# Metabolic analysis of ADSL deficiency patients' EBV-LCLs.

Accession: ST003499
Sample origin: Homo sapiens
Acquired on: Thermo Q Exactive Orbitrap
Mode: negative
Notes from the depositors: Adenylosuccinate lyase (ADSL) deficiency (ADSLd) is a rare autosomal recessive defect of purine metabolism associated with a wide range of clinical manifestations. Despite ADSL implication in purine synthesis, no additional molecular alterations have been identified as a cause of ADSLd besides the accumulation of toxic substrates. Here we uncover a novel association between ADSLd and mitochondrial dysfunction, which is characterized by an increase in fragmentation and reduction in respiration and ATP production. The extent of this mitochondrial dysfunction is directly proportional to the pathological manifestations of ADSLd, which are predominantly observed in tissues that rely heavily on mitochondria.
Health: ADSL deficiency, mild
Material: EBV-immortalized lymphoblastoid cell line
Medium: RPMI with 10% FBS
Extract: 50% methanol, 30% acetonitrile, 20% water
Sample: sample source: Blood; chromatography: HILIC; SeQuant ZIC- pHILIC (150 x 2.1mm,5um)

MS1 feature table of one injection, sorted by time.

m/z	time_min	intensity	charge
184.959	18.15	1.4e5	-
399.884	18.15	1.4e5	-
85.986	18.15	1.3e5	-
330.881	18.15	1.2e5	-
93.018	18.15	1.0e5	-
115.001	18.15	1.0e5	-
356.886	18.15	9.6e4	-
294.886	18.15	8.5e4	-
306.922	18.15	4.9e4	-
355.873	18.17	5.3e5	1
628.771	18.17	3.8e5	-
500.826	18.17	3.5e5	-
82.974	18.17	1.4e5	-
734.736	18.17	1.4e5	-
473.860	18.17	9.9e4	-
302.891	18.17	8.7e4	-
122.965	18.17	5.8e4	-
668.764	18.17	5.4e4	-
246.898	18.17	5.1e4	-
456.835	18.19	6.4e5	-
522.807	18.19	5.7e5	-
408.855	18.19	4.9e5	-
375.870	18.19	3.5e5	-
562.800	18.19	3.5e5	-
840.700	18.19	2.0e5	-
162.982	18.19	1.8e5	-
567.801	18.19	9.0e4	-
309.894	18.19	8.3e4	-
184.994	18.19	7.0e4	-
72.970	18.21	4.1e5	-
372.878	18.21	3.6e5	-
100.996	18.21	2.6e5	-
363.861	18.21	1.8e5	-
100.990	18.21	1.8e5	-
456.860	18.21	1.7e5	-
606.788	18.21	9.2e4	-
154.947	18.21	8.2e4	-
750.710	18.21	8.0e4	-
100.994	18.21	7.0e4	-
328.889	18.23	2.9e5	-
394.861	18.23	2.5e5	-
284.899	18.23	2.5e5	-
538.781	18.23	2.2e5	-
142.051	18.23	1.9e5	-
272.901	18.23	1.6e5	-
312.894	18.23	1.1e5	-
290.894	18.23	7.1e4	-
130.964	18.23	6.6e4	-
856.675	18.23	5.8e4	-
410.823	18.23	5.1e4	-
101.024	18.25	3.6e5	-
123.902	18.25	3.1e5	-
472.809	18.25	1.9e5	-
206.929	18.25	1.7e5	-
644.745	18.25	1.7e5	-
516.800	18.25	1.4e5	-
344.853	18.25	1.3e5	-
578.773	18.25	1.1e5	-
434.815	18.25	9.6e4	-
472.835	18.25	8.2e4	-
200.933	18.25	8.0e4	-
383.857	18.25	7.9e4	-
350.895	18.25	5.8e4	-
282.903	18.25	5.6e4	-
203.929	18.25	5.3e4	-
432.816	18.27	6.6e5	-
118.958	18.27	6.6e5	-
266.914	18.27	3.2e5	-
166.936	18.27	1.6e5	-
125.900	18.27	1.4e5	-
184.947	18.27	1.1e5	-
278.881	18.27	1.1e5	-
240.890	18.27	1.0e5	-
368.842	18.27	1.0e5	-
371.847	18.27	8.8e4	-
222.924	18.30	5.1e5	-
80.965	18.30	2.5e5	-
410.835	18.30	1.4e5	-
554.755	18.30	1.3e5	-
101.981	18.30	9.2e4	-
488.783	18.30	8.0e4	-
660.719	18.30	7.4e4	-
450.789	18.30	7.1e4	-
134.973	18.30	5.7e4	-
218.927	18.30	5.6e4	-
122.994	18.30	4.9e4	-
448.790	18.32	3.4e5	-
388.853	18.32	2.6e5	-
532.773	18.32	1.7e5	-
426.809	18.32	1.5e5	-
344.863	18.32	1.2e5	-
99.009	18.32	5.3e4	-
288.875	18.32	5.2e4	-
382.819	18.34	4.1e5	-
404.826	18.34	3.2e5	-
238.889	18.34	3.1e5	-
244.932	18.34	2.7e5	-
140.940	18.34	2.3e5	-
174.918	18.34	1.2e5	-
306.868	18.34	1.0e5	-
